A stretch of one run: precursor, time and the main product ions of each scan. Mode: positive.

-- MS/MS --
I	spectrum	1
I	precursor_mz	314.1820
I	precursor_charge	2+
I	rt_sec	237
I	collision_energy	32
m=70.065 h=18.6
m=84.045 h=9.4
m=86.096 h=26.0
m=110.071 h=17.4
m=116.070 h=21.5
m=166.100 h=12.6
m=242.607 h=13.0
m=248.635 h=52.4
m=249.135 h=11.3
m=257.640 h=10.4
m=275.651 h=10.6
m=282.054 h=13.9
m=300.062 h=60.8
m=301.061 h=10.8
m=305.177 h=100.0
m=305.677 h=33.1
m=314.184 h=42.5
m=322.150 h=9.5

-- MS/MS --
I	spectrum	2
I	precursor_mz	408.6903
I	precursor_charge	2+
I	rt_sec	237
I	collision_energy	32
m=70.065 h=95.2
m=72.080 h=16.5
m=84.044 h=28.6
m=84.080 h=60.3
m=86.096 h=45.8
m=88.039 h=43.2
m=106.400 h=15.8
m=110.072 h=100.0
m=116.072 h=28.6
m=129.102 h=74.8
m=183.113 h=29.4
m=201.122 h=20.3
m=271.092 h=24.0
m=328.109 h=15.4
m=373.168 h=18.8
m=468.593 h=18.5
m=468.924 h=18.4
m=588.741 h=15.0

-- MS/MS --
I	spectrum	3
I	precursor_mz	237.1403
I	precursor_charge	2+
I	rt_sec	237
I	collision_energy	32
m=56.050 h=42.9
m=73.047 h=7.5
m=84.045 h=71.9
m=84.081 h=31.7
m=86.097 h=22.7
m=129.102 h=100.0
m=130.105 h=7.1
m=167.083 h=6.6
m=204.964 h=8.3
m=206.980 h=7.1
m=207.070 h=22.1
m=222.123 h=12.2
m=222.977 h=11.5
m=223.064 h=36.8
m=240.134 h=41.0
m=258.145 h=7.3
m=260.196 h=10.1
m=371.234 h=10.6

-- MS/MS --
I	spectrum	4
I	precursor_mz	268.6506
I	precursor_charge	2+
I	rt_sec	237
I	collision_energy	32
m=70.065 h=5.6
m=84.044 h=7.0
m=86.096 h=88.4
m=110.071 h=46.6
m=112.087 h=9.3
m=132.102 h=18.8
m=154.083 h=6.5
m=156.027 h=46.4
m=186.088 h=7.4
m=189.106 h=51.6
m=189.604 h=6.9
m=203.104 h=23.0
m=232.097 h=11.5
m=240.146 h=9.8
m=268.651 h=100.0
m=388.168 h=5.8
m=405.201 h=27.1
m=406.189 h=5.7

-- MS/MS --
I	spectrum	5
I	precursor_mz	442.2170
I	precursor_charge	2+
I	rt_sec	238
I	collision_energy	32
m=70.065 h=9.3
m=72.081 h=42.1
m=74.060 h=8.7
m=84.045 h=18.0
m=84.081 h=48.3
m=86.096 h=10.4
m=110.071 h=59.1
m=129.103 h=46.7
m=136.076 h=11.1
m=156.077 h=35.5
m=187.108 h=10.2
m=312.165 h=7.5
m=335.168 h=50.3
m=335.673 h=18.4
m=437.221 h=10.4
m=438.470 h=8.4
m=442.216 h=100.0
m=450.733 h=39.0

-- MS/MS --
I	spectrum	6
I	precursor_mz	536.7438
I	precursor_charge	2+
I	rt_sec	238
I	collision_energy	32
m=84.081 h=6.9
m=110.071 h=79.9
m=129.102 h=8.4
m=253.093 h=10.5
m=268.141 h=9.4
m=350.108 h=6.7
m=368.118 h=6.6
m=421.716 h=24.0
m=422.223 h=7.2
m=462.247 h=9.2
m=472.696 h=7.1
m=479.234 h=7.6
m=527.742 h=11.5
m=528.237 h=10.2
m=536.745 h=100.0
m=577.275 h=7.9
m=590.339 h=11.8
m=705.365 h=13.0

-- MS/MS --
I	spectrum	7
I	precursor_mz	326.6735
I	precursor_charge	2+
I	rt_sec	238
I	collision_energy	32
m=56.050 h=23.5
m=70.065 h=36.9
m=74.060 h=100.0
m=84.045 h=68.0
m=84.081 h=30.1
m=86.096 h=26.7
m=98.984 h=16.2
m=102.055 h=20.3
m=110.071 h=22.9
m=203.103 h=45.9
m=210.113 h=37.3
m=281.022 h=22.0
m=308.662 h=23.6
m=309.017 h=20.4
m=317.668 h=81.6
m=318.169 h=18.2
m=326.677 h=19.5
m=404.240 h=21.5

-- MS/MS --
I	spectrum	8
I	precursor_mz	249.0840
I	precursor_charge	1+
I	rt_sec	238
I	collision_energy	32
m=86.096 h=39.8
m=88.039 h=23.4
m=132.101 h=29.3
m=133.105 h=16.1
m=134.108 h=25.5
m=143.108 h=14.1
m=188.778 h=12.4
m=201.124 h=27.3
m=203.129 h=47.6
m=214.099 h=26.9
m=231.068 h=100.0
m=231.116 h=21.2
m=234.952 h=29.1

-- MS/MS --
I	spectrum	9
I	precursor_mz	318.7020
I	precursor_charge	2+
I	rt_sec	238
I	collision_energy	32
m=84.081 h=39.6
m=86.097 h=5.8
m=110.071 h=14.4
m=130.087 h=8.3
m=156.077 h=8.8
m=205.081 h=7.9
m=256.185 h=7.9
m=264.184 h=9.8
m=265.191 h=8.2
m=273.188 h=10.6
m=287.186 h=27.3
m=287.688 h=7.5
m=295.699 h=7.7
m=296.193 h=11.9
m=309.697 h=7.2
m=318.702 h=100.0
m=334.236 h=6.7
m=352.250 h=12.2

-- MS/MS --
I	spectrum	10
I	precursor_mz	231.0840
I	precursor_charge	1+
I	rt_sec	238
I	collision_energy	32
m=84.960 h=12.5
m=85.029 h=27.1
m=95.014 h=10.9
m=136.906 h=22.7
m=145.000 h=12.2
m=151.057 h=11.8
m=170.916 h=28.7
m=174.902 h=13.3
m=183.913 h=29.0
m=186.092 h=15.6
m=188.926 h=28.8
m=192.910 h=11.2
m=198.985 h=13.0
m=201.925 h=11.2
m=203.023 h=10.6
m=216.921 h=30.3
m=217.956 h=11.3
m=231.081 h=100.0

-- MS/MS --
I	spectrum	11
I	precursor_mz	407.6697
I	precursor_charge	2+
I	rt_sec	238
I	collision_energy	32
m=57.008 h=26.3
m=60.045 h=38.2
m=70.065 h=100.0
m=71.027 h=24.0
m=72.026 h=28.2
m=72.081 h=31.4
m=78.470 h=26.7
m=84.045 h=36.4
m=88.039 h=24.4
m=110.072 h=95.3
m=116.071 h=28.1
m=129.103 h=65.6
m=138.123 h=30.4
m=166.060 h=23.6
m=166.642 h=26.5
m=237.091 h=28.0
m=466.257 h=28.9

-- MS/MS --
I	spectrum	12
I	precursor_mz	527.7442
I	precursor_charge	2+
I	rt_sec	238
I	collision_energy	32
m=84.044 h=20.1
m=84.081 h=9.9
m=86.097 h=46.5
m=101.071 h=11.6
m=105.066 h=9.3
m=110.072 h=100.0
m=129.103 h=13.2
m=157.099 h=9.9
m=187.146 h=14.9
m=216.099 h=12.3
m=225.099 h=9.9
m=243.109 h=16.5
m=462.194 h=10.4
m=471.203 h=72.1
m=471.704 h=22.5
m=475.219 h=10.2
m=527.743 h=86.7
m=844.327 h=14.8

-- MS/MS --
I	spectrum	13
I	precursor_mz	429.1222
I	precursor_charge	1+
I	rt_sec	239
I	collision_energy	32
m=217.051 h=0.6
m=235.061 h=0.6
m=393.101 h=2.1
m=411.112 h=5.0
m=429.122 h=100.0

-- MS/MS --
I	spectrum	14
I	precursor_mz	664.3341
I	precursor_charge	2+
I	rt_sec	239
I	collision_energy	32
m=110.071 h=14.0
m=129.102 h=17.4
m=130.050 h=4.4
m=147.077 h=8.5
m=187.108 h=4.8
m=260.161 h=3.6
m=369.683 h=3.4
m=524.778 h=3.3
m=534.761 h=8.0
m=535.262 h=3.9
m=582.295 h=7.1
m=582.807 h=3.9
m=591.300 h=10.4
m=591.805 h=4.6
m=606.821 h=7.2
m=629.287 h=3.6
m=655.816 h=4.2
m=664.334 h=100.0

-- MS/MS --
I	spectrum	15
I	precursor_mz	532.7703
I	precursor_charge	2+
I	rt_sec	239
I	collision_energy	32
m=84.045 h=6.9
m=84.081 h=5.7
m=86.097 h=9.7
m=101.071 h=13.7
m=102.055 h=7.0
m=110.071 h=13.6
m=129.102 h=10.5
m=147.077 h=8.2
m=187.144 h=65.2
m=215.140 h=8.8
m=216.099 h=5.8
m=461.549 h=38.5
m=461.883 h=27.1
m=476.228 h=22.3
m=476.728 h=7.9
m=532.771 h=100.0
m=691.824 h=28.3
m=692.319 h=17.5

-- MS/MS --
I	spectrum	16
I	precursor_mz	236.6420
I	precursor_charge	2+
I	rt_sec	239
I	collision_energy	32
m=56.050 h=8.3
m=59.266 h=5.5
m=73.047 h=11.2
m=84.045 h=17.3
m=84.081 h=7.1
m=86.096 h=5.3
m=107.052 h=8.0
m=129.102 h=23.0
m=188.969 h=7.4
m=192.964 h=13.2
m=204.964 h=13.2
m=206.981 h=16.5
m=207.071 h=24.0
m=218.980 h=6.4
m=222.977 h=28.6
m=223.064 h=100.0
m=225.079 h=6.5
m=240.135 h=6.7

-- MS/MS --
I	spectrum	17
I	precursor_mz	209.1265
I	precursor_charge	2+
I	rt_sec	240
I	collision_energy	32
m=69.070 h=33.8
m=70.065 h=41.8
m=84.044 h=65.2
m=86.097 h=27.0
m=112.087 h=13.2
m=130.050 h=21.9
m=133.584 h=18.5
m=154.608 h=100.0
m=155.109 h=13.5
m=175.120 h=12.5
m=176.984 h=11.6
m=177.610 h=69.7
m=181.097 h=33.1
m=200.613 h=15.9
m=240.146 h=50.6
m=266.161 h=51.9
m=286.150 h=11.4
m=288.203 h=40.7

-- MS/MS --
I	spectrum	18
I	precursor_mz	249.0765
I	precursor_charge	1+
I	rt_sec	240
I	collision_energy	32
m=80.033 h=0.6
m=84.960 h=1.2
m=86.096 h=1.0
m=120.082 h=3.5
m=130.979 h=2.6
m=148.990 h=1.1
m=174.901 h=1.5
m=186.091 h=2.3
m=192.910 h=1.3
m=204.101 h=1.1
m=208.958 h=0.7
m=221.012 h=1.9
m=231.068 h=3.5
m=231.114 h=1.2
m=234.952 h=5.4
m=249.077 h=100.0

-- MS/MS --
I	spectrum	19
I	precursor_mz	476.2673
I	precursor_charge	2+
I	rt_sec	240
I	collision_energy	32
m=70.065 h=14.4
m=72.081 h=28.5
m=72.929 h=11.7
m=84.045 h=44.8
m=84.081 h=75.1
m=86.096 h=24.2
m=101.071 h=14.6
m=110.071 h=66.7
m=111.056 h=12.1
m=129.103 h=47.9
m=130.050 h=29.3
m=136.075 h=36.9
m=147.077 h=48.0
m=201.123 h=13.0
m=269.126 h=10.9
m=402.187 h=17.5
m=476.265 h=100.0
m=844.978 h=13.0

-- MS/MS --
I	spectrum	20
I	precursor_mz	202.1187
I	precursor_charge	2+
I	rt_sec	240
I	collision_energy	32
m=70.029 h=82.6
m=70.065 h=28.1
m=74.024 h=34.1
m=84.959 h=15.9
m=86.096 h=84.2
m=112.088 h=22.1
m=115.087 h=11.6
m=132.103 h=14.2
m=156.102 h=15.8
m=156.139 h=13.0
m=160.015 h=12.3
m=173.984 h=15.6
m=175.119 h=20.4
m=189.002 h=41.5
m=199.119 h=17.9
m=272.131 h=13.6
m=288.203 h=100.0
m=289.206 h=12.5

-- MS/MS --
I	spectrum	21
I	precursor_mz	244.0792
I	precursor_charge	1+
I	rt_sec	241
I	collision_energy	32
m=55.054 h=3.1
m=70.065 h=7.0
m=84.044 h=9.5
m=86.096 h=3.6
m=110.096 h=3.7
m=138.092 h=12.4
m=156.101 h=5.3
m=175.117 h=9.3
m=185.910 h=3.6
m=208.098 h=4.9
m=226.068 h=8.1
m=229.926 h=7.3
m=230.000 h=3.5
m=235.122 h=3.6
m=244.077 h=100.0

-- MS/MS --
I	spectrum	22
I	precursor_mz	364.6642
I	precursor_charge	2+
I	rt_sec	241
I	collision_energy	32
m=74.060 h=11.2
m=76.261 h=10.0
m=84.044 h=73.5
m=86.097 h=27.7
m=101.071 h=23.3
m=102.056 h=26.3
m=106.050 h=16.0
m=110.072 h=84.5
m=120.081 h=18.4
m=130.050 h=100.0
m=147.077 h=54.5
m=156.078 h=12.2
m=350.111 h=21.5
m=368.124 h=47.8
m=481.204 h=14.9
m=564.242 h=16.1
m=573.157 h=13.2

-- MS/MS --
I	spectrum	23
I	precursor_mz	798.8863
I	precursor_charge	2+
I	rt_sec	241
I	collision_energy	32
m=110.071 h=17.0
m=129.102 h=15.0
m=180.073 h=6.5
m=187.143 h=54.9
m=215.139 h=10.3
m=590.264 h=12.2
m=625.784 h=8.2
m=683.303 h=22.4
m=683.815 h=9.3
m=684.316 h=9.5
m=691.816 h=85.5
m=692.324 h=46.1
m=692.824 h=17.5
m=790.355 h=11.0
m=798.883 h=100.0
m=1382.597 h=8.0
m=1383.607 h=9.3
m=1567.001 h=7.3

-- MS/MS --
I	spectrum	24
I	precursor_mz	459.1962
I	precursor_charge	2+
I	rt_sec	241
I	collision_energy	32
m=72.081 h=100.0
m=84.044 h=45.2
m=84.081 h=45.4
m=101.071 h=18.3
m=102.055 h=23.5
m=110.072 h=49.7
m=113.951 h=16.0
m=129.102 h=68.2
m=136.076 h=22.9
m=159.077 h=15.9
m=185.092 h=26.8
m=229.081 h=31.8
m=240.136 h=25.7
m=262.144 h=22.8
m=661.303 h=22.5
m=895.305 h=18.2

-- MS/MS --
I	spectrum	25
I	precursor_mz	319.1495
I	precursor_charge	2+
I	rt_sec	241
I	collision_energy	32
m=70.277 h=3.7
m=84.081 h=6.8
m=86.096 h=72.7
m=87.100 h=30.3
m=90.055 h=11.9
m=91.059 h=5.9
m=110.071 h=13.4
m=156.076 h=4.4
m=159.077 h=17.6
m=160.080 h=16.5
m=187.071 h=4.7
m=205.082 h=85.5
m=206.085 h=100.0
m=229.121 h=9.8
m=230.121 h=28.0
m=253.171 h=5.8
m=265.190 h=5.3
m=296.703 h=6.3

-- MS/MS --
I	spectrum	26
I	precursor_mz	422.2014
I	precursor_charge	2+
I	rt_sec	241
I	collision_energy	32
m=58.941 h=25.7
m=62.068 h=28.4
m=70.065 h=48.2
m=73.088 h=32.2
m=84.081 h=89.8
m=85.333 h=30.2
m=86.032 h=28.6
m=86.096 h=100.0
m=110.072 h=81.3
m=129.102 h=79.0
m=193.522 h=27.2
m=203.102 h=49.4

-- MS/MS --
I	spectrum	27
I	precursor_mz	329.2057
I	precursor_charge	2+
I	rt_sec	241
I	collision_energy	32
m=61.254 h=10.3
m=64.013 h=8.7
m=77.318 h=10.9
m=84.044 h=14.0
m=84.081 h=43.7
m=98.985 h=26.0
m=110.072 h=24.6
m=116.072 h=12.7
m=129.102 h=100.0
m=156.079 h=13.1
m=174.994 h=11.5
m=197.105 h=16.8
m=263.107 h=12.4
m=311.136 h=29.7
m=329.208 h=70.8
m=397.496 h=11.9
m=442.283 h=57.0

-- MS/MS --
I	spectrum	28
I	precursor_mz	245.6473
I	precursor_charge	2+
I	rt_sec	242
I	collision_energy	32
m=56.050 h=17.8
m=74.060 h=42.7
m=84.044 h=34.2
m=84.081 h=27.5
m=86.097 h=12.8
m=129.102 h=100.0
m=147.076 h=6.7
m=183.911 h=10.8
m=186.124 h=20.9
m=217.082 h=7.5
m=222.123 h=5.3
m=234.109 h=16.2
m=240.134 h=31.1
m=258.145 h=6.0
m=260.195 h=9.1
m=371.228 h=13.3
m=389.239 h=8.8
m=419.224 h=18.5

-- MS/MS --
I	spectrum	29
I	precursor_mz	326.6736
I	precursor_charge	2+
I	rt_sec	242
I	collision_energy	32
m=56.050 h=20.4
m=70.065 h=41.7
m=74.060 h=100.0
m=84.044 h=72.4
m=84.081 h=39.7
m=86.096 h=38.6
m=98.984 h=39.9
m=110.071 h=40.5
m=129.102 h=46.4
m=140.070 h=17.7
m=174.994 h=26.9
m=180.112 h=20.2
m=203.102 h=53.4
m=241.154 h=39.6
m=308.170 h=35.1
m=308.664 h=49.4
m=317.668 h=66.0
m=338.206 h=30.8

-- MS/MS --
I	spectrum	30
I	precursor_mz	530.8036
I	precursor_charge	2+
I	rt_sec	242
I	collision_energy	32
m=84.081 h=28.0
m=129.102 h=100.0
m=130.050 h=6.4
m=147.076 h=9.1
m=186.124 h=19.3
m=203.103 h=12.1
m=231.097 h=5.7
m=234.109 h=9.9
m=240.135 h=6.0
m=257.162 h=5.9
m=415.759 h=10.8
m=419.223 h=8.0
m=472.277 h=10.8
m=490.262 h=13.8
m=530.804 h=69.4
m=571.337 h=4.9
m=589.331 h=13.3
m=702.420 h=6.8

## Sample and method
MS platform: Thermo Q Exactive HF-X Orbitrap
Preparation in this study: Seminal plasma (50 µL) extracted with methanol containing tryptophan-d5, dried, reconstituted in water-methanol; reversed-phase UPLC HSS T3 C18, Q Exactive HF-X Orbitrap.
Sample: run type: pooled QC; chromatography: Reversed phase; Acquity UPLC HSS T3 C18 (100 x 2.1mm, 1.8um); material: Seminal plasma
Study: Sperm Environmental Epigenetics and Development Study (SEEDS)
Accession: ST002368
